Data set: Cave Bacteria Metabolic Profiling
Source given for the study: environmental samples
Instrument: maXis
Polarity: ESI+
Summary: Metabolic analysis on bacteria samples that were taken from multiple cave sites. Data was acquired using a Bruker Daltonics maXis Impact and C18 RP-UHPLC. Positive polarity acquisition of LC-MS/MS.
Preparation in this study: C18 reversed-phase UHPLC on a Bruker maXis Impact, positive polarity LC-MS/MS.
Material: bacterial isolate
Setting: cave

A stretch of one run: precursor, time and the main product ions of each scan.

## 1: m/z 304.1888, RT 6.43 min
120.0803|17
120.9444|15
133.0992|19
155.1154|16
161.0974|22
171.1175|14
202.1217|20
243.0940|12
247.1147|13
260.1245|14
262.1373|20
273.1808|14
275.1569|35
304.1907|100

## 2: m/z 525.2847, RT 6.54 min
105.0311|6
172.1026|11
185.1696|6
193.0211|6
214.0857|7
272.0923|6
300.9772|11
315.1088|6
337.1048|8
358.0952|6
395.2668|6
451.1574|6
495.8263|6
525.2871|100

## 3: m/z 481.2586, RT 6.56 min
154.0724|7
172.0972|10
196.8621|6
219.1116|8
235.0783|7
254.1021|7
281.1073|7
286.0917|7
321.7952|7
323.1588|7
383.3362|6
410.1370|7
445.2027|7
481.2603|100

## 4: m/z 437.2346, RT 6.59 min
103.0501|8
181.1277|7
224.0797|7
237.0971|7
246.0502|8
294.9411|7
303.1149|7
305.1984|7
321.1381|10
331.2199|7
335.1021|8
434.2526|7
434.2899|7
437.2359|100

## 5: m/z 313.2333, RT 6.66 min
87.0432|10
93.0694|10
109.9918|9
115.9643|9
137.0985|10
165.0919|10
169.9337|10
174.9022|20
185.1303|9
200.0882|9
202.2591|10
243.0536|9
295.1220|10
313.2344|100

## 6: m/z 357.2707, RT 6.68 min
88.0587|64
128.0590|75
133.0599|84
183.1216|64
206.1278|69
206.1620|61
223.0394|60
242.2467|59
251.0864|100
260.8751|62
271.1454|59
297.2225|60
327.1805|60
355.2841|94

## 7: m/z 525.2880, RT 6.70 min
150.0525|8
172.0964|18
199.0352|7
211.0975|7
241.0034|7
244.9664|7
254.0972|7
268.9895|8
337.0992|7
351.1961|7
417.2527|8
478.7750|8
523.2716|7
525.2853|100

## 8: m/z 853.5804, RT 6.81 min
120.0825|20
168.0681|17
182.0144|15
254.0973|13
289.0683|12
400.4609|13
422.1436|13
479.7282|14
511.3807|12
529.5742|15
623.3198|13
664.6531|14
789.7172|13
853.5850|100

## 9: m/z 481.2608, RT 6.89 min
81.0700|8
172.0992|16
200.0489|8
206.1193|7
220.0630|8
234.0615|8
254.1110|8
284.1475|10
313.2520|8
332.9297|7
382.7760|8
433.6565|7
478.3054|8
481.2597|100

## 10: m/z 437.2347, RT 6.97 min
108.0430|10
139.9977|8
164.9158|8
182.0385|9
187.0095|14
202.0359|10
211.1524|9
278.0805|9
283.8033|9
303.2327|8
309.9151|9
375.1067|10
389.1178|8
437.2341|100

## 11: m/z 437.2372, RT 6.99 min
158.0855|12
166.9027|11
172.0966|11
186.1325|12
201.0257|10
239.1032|11
243.1778|10
322.0093|11
335.1191|13
345.2169|14
357.1743|11
385.8156|12
435.3098|12
437.2317|100

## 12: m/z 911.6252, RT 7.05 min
195.0034|5
213.0892|5
217.1152|6
375.9001|5
432.0269|5
480.7385|5
491.7402|5
518.8423|6
538.1487|5
615.2070|5
631.8995|5
700.7043|6
707.6354|5
911.6270|100

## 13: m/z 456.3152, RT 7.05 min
133.0854|70
158.0770|66
205.0838|63
209.0807|61
273.1629|71
282.3384|52
295.0264|51
313.1942|100
331.2126|84
356.1642|59
357.2266|90
389.2569|58
447.2935|52
450.3427|49

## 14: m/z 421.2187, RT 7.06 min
125.1047|9
139.0184|7
216.0037|8
221.0017|7
229.1578|7
242.9050|8
267.1291|11
279.8357|7
312.2290|10
335.2514|8
349.1949|11
366.2434|10
373.2188|8
421.2173|100

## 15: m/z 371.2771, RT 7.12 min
81.0717|7
85.0848|9
95.0842|8
123.1294|8
124.0807|9
135.9280|8
190.1651|8
243.0383|9
301.1457|8
321.1251|8
327.2202|9
369.2939|7
369.3313|8
371.2772|100

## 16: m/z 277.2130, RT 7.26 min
96.9933|2
104.0514|2
121.0279|11
125.9644|2
132.0441|2
133.0971|2
145.0999|2
149.0236|100
150.0265|11
152.9789|2
155.0833|2
177.9741|2
180.9593|2
232.1816|2

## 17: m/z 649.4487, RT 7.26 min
176.9890|6
177.1636|5
262.9081|5
269.0319|5
279.0515|4
299.2471|8
301.1436|9
321.2464|5
369.9351|5
388.2386|6
493.2514|4
588.3118|5
635.2070|4
649.4509|100

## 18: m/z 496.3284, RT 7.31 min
109.0972|7
125.0047|7
128.9875|7
154.0773|7
166.1357|8
172.0946|10
213.1037|7
220.9382|8
270.9655|7
313.1931|7
389.2454|8
439.2751|6
447.2888|7
496.3277|100

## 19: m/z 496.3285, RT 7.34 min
84.0428|9
89.0595|13
117.0931|9
121.0406|8
158.0813|9
162.0540|10
176.0989|9
215.0844|8
269.1182|8
270.2775|13
307.1393|9
322.1629|10
328.6816|10
496.3282|100

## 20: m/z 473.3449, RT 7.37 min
117.0824|7
149.0963|7
150.9402|7
172.0980|7
173.1341|25
174.1377|8
185.1305|9
188.0685|9
236.1638|10
384.3802|7
393.0570|7
393.1155|9
470.2995|8
473.3441|100

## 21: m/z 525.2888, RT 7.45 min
172.0939|15
191.9703|6
201.1665|6
249.1072|10
262.9243|6
298.1694|6
301.1382|11
326.2966|6
365.1751|7
405.2390|7
437.2735|7
442.8989|6
475.0461|7
525.2889|100

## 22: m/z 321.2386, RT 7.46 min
201.0220|23
215.0365|17
215.9794|13
216.0159|14
227.9835|25
229.9996|25
230.9843|13
245.9951|37
248.0103|24
260.0120|100
278.0207|83
290.0213|69
308.0327|88
309.0338|12

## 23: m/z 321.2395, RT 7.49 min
186.0091|9
201.0184|17
215.0329|12
215.9892|10
227.9849|20
230.0008|17
233.0461|10
245.9951|35
248.0098|23
260.0101|70
278.0210|100
279.0247|11
290.0203|59
308.0314|96

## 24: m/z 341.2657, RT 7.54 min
78.0436|5
110.9759|4
113.0968|5
126.9726|6
127.0600|5
131.0319|4
134.0296|5
147.1134|5
257.0813|5
281.1306|5
296.3322|5
317.2047|4
339.1900|6
341.2660|100

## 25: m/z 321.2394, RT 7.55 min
153.9822|12
186.0063|20
215.0336|22
227.9854|9
230.0018|16
230.9827|10
245.9954|40
248.0110|12
260.0109|92
260.9987|9
278.0212|73
290.0221|68
308.0316|100
309.0315|12

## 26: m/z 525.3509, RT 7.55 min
81.0307|4
172.0957|5
251.0865|3
276.1073|3
297.2375|5
301.1427|5
305.1117|3
315.1919|4
339.2230|3
358.9360|4
389.2523|6
447.2974|5
478.2445|4
525.3490|100

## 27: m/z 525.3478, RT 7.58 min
115.0421|3
117.0944|6
123.1161|5
257.2884|3
268.1425|3
307.7980|3
390.2469|5
447.2901|9
472.8865|3
489.1869|3
505.3232|3
522.3528|3
523.1708|3
525.3473|100

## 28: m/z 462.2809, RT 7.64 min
95.0818|19
115.0755|16
181.1223|51
190.1211|26
192.1432|25
208.1327|61
216.0986|16
226.1418|36
230.1202|16
290.1318|23
350.1555|43
373.2597|16
402.2624|21
462.2800|100

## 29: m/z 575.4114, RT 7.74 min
158.0805|9
227.0592|5
250.0967|5
255.9225|5
257.0367|5
272.1546|4
278.9253|4
279.0016|4
307.2009|5
316.1895|7
341.0267|5
448.0720|4
490.8944|5
575.4121|100

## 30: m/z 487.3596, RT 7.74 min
110.9508|3
111.0430|2
124.0774|2
184.8898|2
207.1794|2
236.2043|2
241.0893|2
268.1100|2
324.2604|2
361.9801|3
401.1612|3
428.2261|2
430.7761|2
487.3604|100

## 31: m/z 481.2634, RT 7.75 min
90.9757|9
101.0621|7
133.0836|12
169.9908|6
172.0969|9
177.1099|5
212.0922|5
254.0990|9
299.1689|6
343.2215|8
363.1117|5
437.1822|6
479.2563|9
481.2613|100

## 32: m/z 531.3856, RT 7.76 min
123.1183|5
145.1119|5
151.1038|4
157.0101|5
164.9362|4
172.0975|6
173.0078|4
202.8957|5
254.0972|7
264.1517|6
284.1651|4
290.9503|4
369.2892|5
531.3837|100

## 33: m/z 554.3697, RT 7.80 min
85.0444|4
157.1222|5
161.0644|4
216.1414|6
234.1506|5
244.1250|5
262.1448|5
290.1378|6
301.1386|5
372.2455|4
416.2783|6
447.2928|5
529.3518|4
554.3685|100

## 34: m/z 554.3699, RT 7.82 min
99.0815|3
147.0773|3
172.0984|4
213.1096|3
233.1087|3
249.9885|3
308.1528|3
314.2003|3
331.2079|3
354.9312|3
389.2603|4
505.3295|3
529.3622|4
554.3710|100

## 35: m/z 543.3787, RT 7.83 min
99.0770|24
117.0906|71
233.1725|21
271.1488|22
313.1997|31
315.2006|23
371.2367|36
389.2511|100
390.2543|26
429.2861|24
447.2932|82
448.2998|25
503.3185|23
505.3366|56

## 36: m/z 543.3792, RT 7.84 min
117.0901|36
118.0933|21
175.1322|34
233.1752|21
255.1588|35
313.1981|37
331.2085|31
371.2396|23
389.2477|100
390.2517|24
447.2915|60
448.3007|21
503.3213|20
505.3327|38

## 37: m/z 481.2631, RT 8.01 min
93.0695|6
96.0404|6
164.9185|6
182.9974|4
190.1077|5
208.0933|5
211.0602|5
214.9039|4
305.2509|5
346.7974|5
433.2348|5
441.8374|5
478.2870|11
481.2613|100

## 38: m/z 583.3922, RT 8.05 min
87.0433|3
181.9904|3
186.1245|3
191.0352|3
261.1388|3
274.1707|3
299.2448|3
324.1282|3
331.2118|3
505.3226|3
525.2887|3
558.0192|4
571.4491|3
583.3917|100

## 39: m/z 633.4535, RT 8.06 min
161.0587|4
287.0678|4
292.9620|4
321.2181|4
329.2408|4
341.2362|4
349.2434|5
380.2296|4
416.1575|4
436.1898|5
569.3109|5
590.2955|4
631.3835|5
633.4543|100

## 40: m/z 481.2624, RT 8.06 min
130.0849|5
172.0987|11
184.0719|5
186.1149|5
188.0277|5
207.2054|5
224.9944|6
231.1483|5
254.0987|9
258.9654|5
264.8653|5
309.1111|7
353.1810|5
481.2621|100

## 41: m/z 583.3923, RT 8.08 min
89.0592|3
117.0911|3
133.0857|3
172.1006|3
175.1297|2
184.1150|2
211.0963|2
330.1973|2
331.2163|2
371.2289|2
414.4318|2
447.2970|2
545.3762|2
583.3920|100

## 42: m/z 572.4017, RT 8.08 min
117.0904|44
313.2010|57
331.2090|42
343.2196|32
389.2512|68
390.2570|32
447.2928|100
449.3003|31
487.3259|35
503.3166|44
505.3373|66
563.3704|85
569.3106|42
570.3136|31

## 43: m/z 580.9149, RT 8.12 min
137.0964|22
172.0954|35
211.0976|100
256.1549|32
313.1984|31
331.2149|26
332.2340|24
389.2522|69
447.2897|59
505.3329|59
512.9916|22
563.3782|30
579.3093|26
579.3551|35

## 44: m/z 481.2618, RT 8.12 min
86.0982|7
117.0738|7
184.0584|6
203.0092|7
207.0480|6
213.9230|6
219.1471|7
229.0737|6
254.0975|10
336.1696|6
339.1611|6
456.8204|6
461.4260|8
481.2620|100

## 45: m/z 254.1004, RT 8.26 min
87.0444|100
88.0479|9
101.0598|9
112.0746|19
115.9623|7
125.0937|9
130.0735|8
136.9916|7
141.0934|6
167.1417|7
172.0958|42
173.0890|6
179.1536|7
237.1371|10

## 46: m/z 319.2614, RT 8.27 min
140.0034|6
186.0067|8
215.9855|9
227.9892|15
230.0025|7
230.9837|7
245.9949|36
248.0116|14
260.0119|50
260.9966|6
278.0217|51
290.0222|52
308.0316|100
319.2575|7

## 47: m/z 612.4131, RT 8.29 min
117.0947|4
179.1212|3
184.8880|5
186.1192|3
186.1436|3
233.1747|4
254.1018|4
312.1171|3
313.2001|3
389.2440|3
401.2363|3
447.2926|3
563.3660|4
612.4126|100

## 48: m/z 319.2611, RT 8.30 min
153.9818|13
186.0071|14
197.9728|12
200.9773|9
215.0354|18
227.9832|31
230.0053|18
230.9847|10
245.9947|22
248.0108|19
260.0107|100
278.0231|65
290.0224|66
308.0324|77

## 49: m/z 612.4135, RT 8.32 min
81.0290|2
122.0468|2
175.1338|4
186.1216|2
193.0888|2
273.1333|2
308.1407|2
333.2715|2
389.2520|3
503.3224|2
505.3398|4
506.3561|2
563.3759|2
612.4140|100

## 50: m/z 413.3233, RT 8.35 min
87.0508|4
97.1031|3
100.0775|3
120.0784|10
120.1089|4
123.1009|5
166.0855|7
166.1156|3
172.0618|4
254.1010|4
271.0545|4
329.2917|5
411.3681|4
413.3228|100

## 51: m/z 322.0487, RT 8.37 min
153.9801|13
186.0046|11
201.0190|13
215.0354|20
227.9870|23
230.0010|20
230.9885|12
245.9951|29
248.0097|22
260.0110|80
278.0218|88
290.0210|74
308.0329|100
322.0482|51

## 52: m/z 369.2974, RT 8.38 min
83.0745|10
120.0631|9
125.0983|9
147.1193|9
169.0284|9
169.9859|11
184.1143|9
193.1623|9
209.9817|10
216.1356|14
280.2287|9
303.1345|10
327.3790|10
369.2960|100

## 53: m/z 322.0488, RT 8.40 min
153.9835|8
186.0086|15
201.0189|9
215.0340|24
227.9865|16
230.0022|13
245.9946|27
248.0086|19
260.0107|89
278.0223|71
290.0226|67
291.0231|8
308.0330|100
322.0481|43

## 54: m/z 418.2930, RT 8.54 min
107.0886|15
139.0844|17
148.0579|12
149.0197|20
155.0662|13
174.0766|12
241.8718|15
306.1675|13
345.1474|13
373.2678|20
373.2960|15
415.3068|13
416.3022|13
418.2940|100

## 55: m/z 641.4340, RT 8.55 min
109.1037|2
158.0837|3
186.1228|2
227.9412|2
233.1858|2
331.2005|3
365.1418|2
389.2511|3
447.2909|3
447.3537|2
505.3346|4
545.8690|2
628.3583|2
641.4354|100

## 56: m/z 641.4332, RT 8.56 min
117.0920|3
157.1219|4
206.1459|2
273.1957|2
291.2087|2
301.1531|2
389.2601|4
415.3109|2
447.2970|4
505.3337|5
524.3367|2
563.3750|3
621.4244|2
641.4346|100

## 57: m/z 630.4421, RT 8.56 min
117.0911|56
175.1342|25
313.2000|23
331.2106|40
371.2406|39
389.2495|80
414.2974|22
447.2916|100
505.3328|60
506.3429|23
563.3695|31
564.3809|31
621.4181|37
622.4257|25

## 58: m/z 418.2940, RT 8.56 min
95.0844|13
116.0760|11
124.0711|13
144.0653|17
173.1076|11
177.1269|12
236.9416|11
245.2221|12
279.1550|19
306.1653|17
357.0472|12
373.3170|14
416.3121|15
418.2906|100

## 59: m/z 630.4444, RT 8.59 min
175.1330|36
301.2087|19
313.2012|40
331.2122|30
372.2399|19
389.2519|74
390.2545|43
414.3009|41
447.2899|100
505.3357|29
506.3364|19
561.3708|37
563.3804|49
564.3764|24

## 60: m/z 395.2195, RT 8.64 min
131.0008|22
145.0177|23
147.0119|21
157.0143|25
158.9973|27
170.9924|27
172.9947|27
174.9899|72
184.9877|30
185.0071|35
189.0053|38
191.0002|27
199.0021|25
393.2094|100

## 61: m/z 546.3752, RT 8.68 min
121.1065|5
225.0770|7
276.1598|7
304.1131|7
307.0737|6
322.1278|8
350.3070|5
377.1919|10
434.2504|33
435.2576|16
489.3146|8
501.4287|5
543.3732|6
546.3749|100

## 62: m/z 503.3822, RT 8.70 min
105.0741|8
138.0508|21
139.0539|14
172.0996|8
184.8864|11
359.8171|8
394.1895|8
406.3288|28
407.3335|10
443.4398|8
457.3865|10
462.2925|13
500.3613|9
503.3813|100

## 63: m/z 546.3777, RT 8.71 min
111.0830|7
172.9638|6
238.1212|6
290.0871|6
322.1284|7
338.1556|6
361.1645|7
378.2441|6
416.2433|6
430.2946|7
434.2523|27
435.2503|10
475.3766|9
546.3738|100

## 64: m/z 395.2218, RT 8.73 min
116.9717|26
127.0805|23
145.0165|26
153.0225|26
157.0145|24
170.9954|27
174.9886|34
176.9852|37
181.0484|44
184.9854|37
185.0091|30
189.0072|84
199.0258|28
393.2078|100

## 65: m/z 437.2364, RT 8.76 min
120.0829|7
174.1005|7
174.9881|7
178.0862|6
209.1936|6
211.1098|6
276.1708|7
280.1959|8
289.2484|6
309.1433|8
332.1769|7
399.2896|7
435.2271|7
437.2372|100

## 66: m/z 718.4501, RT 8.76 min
97.1033|13
195.0022|17
237.2174|14
248.1573|13
335.1689|13
374.1557|14
462.2887|24
476.2704|13
486.2833|18
546.3086|28
658.4296|17
659.4347|15
716.4427|15
718.4476|100

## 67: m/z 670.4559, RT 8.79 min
121.1243|3
255.1611|2
300.1992|2
313.1994|3
343.2033|2
389.2560|5
428.3094|3
447.2948|3
448.3056|2
505.3377|3
506.3370|2
564.3842|3
668.7815|3
670.4567|100

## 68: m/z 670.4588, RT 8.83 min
186.1215|2
313.2076|2
331.2080|2
371.2463|2
389.2625|4
390.2572|2
428.3077|4
447.2892|2
448.2989|2
505.3373|3
528.2372|2
564.3817|3
621.4288|3
670.4583|100

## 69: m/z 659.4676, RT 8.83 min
117.0920|68
175.1329|32
233.1751|29
313.1967|25
331.2101|24
371.2607|24
389.2545|50
390.2513|33
447.2904|100
462.3031|27
505.3358|40
506.3413|39
563.3718|33
621.4250|35

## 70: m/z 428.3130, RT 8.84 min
81.0705|5
86.0952|7
95.0925|6
109.8549|5
135.0819|5
143.1035|5
150.1094|6
184.8925|6
189.9991|5
191.1049|6
268.1084|6
365.3370|6
416.1113|5
428.3131|100

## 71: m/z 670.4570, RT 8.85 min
115.0719|2
146.9117|2
172.1026|2
191.1129|2
389.2520|3
428.3160|3
435.2887|2
447.2938|3
448.2989|2
563.3755|3
622.4072|2
659.4547|2
665.6868|2
670.4573|100

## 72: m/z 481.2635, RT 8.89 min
102.0681|4
121.1002|7
146.9139|4
149.0952|4
165.1003|4
172.0961|5
285.2059|4
294.1236|4
315.2300|7
421.3695|4
433.3287|5
478.3540|5
479.3370|10
481.2621|100

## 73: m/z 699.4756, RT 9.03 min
117.0888|5
197.1199|2
371.2404|3
376.9416|2
389.2518|7
390.2569|3
447.2883|4
448.2990|2
505.3300|4
563.3737|3
605.3469|2
621.4299|3
691.4064|2
699.4733|100

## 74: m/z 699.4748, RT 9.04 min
87.0451|2
176.1386|2
184.8871|2
190.9115|2
200.0321|2
226.9500|2
331.2081|3
389.2574|2
390.2501|2
447.2885|4
505.3262|2
506.3329|3
519.2538|2
699.4752|100

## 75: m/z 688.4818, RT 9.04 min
117.0896|53
175.1349|50
184.8899|25
233.1744|43
255.1504|34
313.1920|25
331.2013|27
389.2504|100
390.2502|27
447.2893|47
448.2926|29
505.3339|57
563.3823|74
621.4177|39

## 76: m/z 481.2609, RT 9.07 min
84.0884|6
87.0451|7
109.1035|6
113.1308|5
120.9904|6
151.0785|6
173.0262|5
233.2260|5
254.0996|12
277.0660|6
422.1967|6
479.2624|6
479.3297|5
481.2626|100

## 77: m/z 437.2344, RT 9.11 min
111.1185|7
135.1182|6
148.0432|6
149.1360|6
154.1638|6
163.1466|8
184.8878|6
191.1396|6
193.0488|6
199.0942|6
242.2859|11
249.1094|6
284.2155|6
437.2365|100

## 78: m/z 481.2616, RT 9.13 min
80.9592|6
107.9707|6
117.0738|5
172.1023|13
203.0233|5
217.0352|5
236.1250|4
243.1221|5
254.1018|6
279.2608|5
302.1954|5
310.3004|4
479.4280|7
481.2623|100

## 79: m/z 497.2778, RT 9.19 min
90.9758|28
91.0573|23
97.1011|24
121.1063|24
138.0546|22
158.9650|54
172.0959|33
244.8439|26
268.1070|22
284.8325|21
441.2218|55
442.2205|22
442.3281|23
497.2752|100

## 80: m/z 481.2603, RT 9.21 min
90.9738|6
172.0956|9
184.8878|10
193.0128|6
205.7656|6
223.0930|8
237.1156|6
240.0909|6
254.1005|8
279.1278|6
479.2562|7
479.3081|6
479.3427|7
481.2613|100

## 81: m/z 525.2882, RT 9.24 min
90.9814|7
142.0607|7
161.1544|6
172.0968|7
184.8878|10
190.1294|5
217.1563|6
282.1347|6
308.1434|6
363.2708|6
472.8002|6
476.8675|6
523.2676|6
525.2875|100

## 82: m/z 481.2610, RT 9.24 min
90.9795|6
109.0993|6
149.0194|5
172.0938|10
180.1499|7
184.8853|7
189.0620|6
215.1777|6
227.1581|6
238.0500|6
343.2235|5
445.3957|6
479.3257|7
481.2608|100

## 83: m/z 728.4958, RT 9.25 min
117.0896|7
176.9917|3
195.0022|32
447.2893|7
448.2941|3
475.2469|3
505.3305|4
506.3322|3
537.4918|10
538.4882|5
621.4315|5
671.4627|4
721.7820|3
728.4936|100

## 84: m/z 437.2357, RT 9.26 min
129.0688|7
130.9978|7
133.0970|8
151.1112|6
158.9690|7
184.8895|14
221.2235|6
249.2129|6
319.1905|8
379.1872|6
425.6756|7
435.2232|11
435.5256|7
437.2352|100

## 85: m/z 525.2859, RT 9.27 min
80.9466|6
184.8927|9
189.0265|6
193.0046|5
217.1593|6
227.1312|6
252.8759|10
320.8654|6
369.7975|6
387.2414|9
388.2535|7
442.3972|6
523.5925|7
525.2875|100

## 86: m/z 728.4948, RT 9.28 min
95.0823|3
117.0944|3
175.1298|4
195.0031|22
387.2575|2
389.2432|3
505.3393|2
537.4855|4
538.4878|4
559.4742|2
561.4294|2
563.3799|2
621.4161|4
728.4957|100

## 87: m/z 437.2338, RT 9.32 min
135.0811|7
136.1065|5
140.0662|12
172.0930|5
184.8913|7
197.1356|6
217.0438|5
249.2034|5
257.2280|7
341.1332|6
435.1480|7
435.2256|7
435.3044|10
437.2342|100

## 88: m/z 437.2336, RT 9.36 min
86.0575|6
93.0656|8
95.0823|12
107.0864|8
163.0550|7
172.1017|5
181.1518|6
184.8843|7
213.1129|6
261.2252|6
392.2395|6
435.1852|6
435.2188|9
437.2337|100

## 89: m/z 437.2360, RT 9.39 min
88.9995|11
95.0842|9
107.9644|9
147.1157|11
172.0926|13
178.1093|8
179.1427|8
196.0652|10
197.1320|9
205.0589|10
295.1015|10
392.3593|11
435.2227|10
437.2339|100

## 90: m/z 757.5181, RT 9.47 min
149.0437|5
164.0213|5
198.9743|7
331.2020|5
389.2488|6
447.2896|7
505.3296|6
561.4335|5
621.4218|6
622.4137|6
737.5032|5
749.6505|6
754.4787|6
757.5164|100

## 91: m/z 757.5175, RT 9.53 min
117.0877|5
157.0972|5
175.1386|4
198.9738|5
272.0594|3
387.2377|3
505.3360|6
563.3724|6
611.2983|4
621.4199|4
735.6144|4
754.4626|8
755.4585|4
757.5154|100
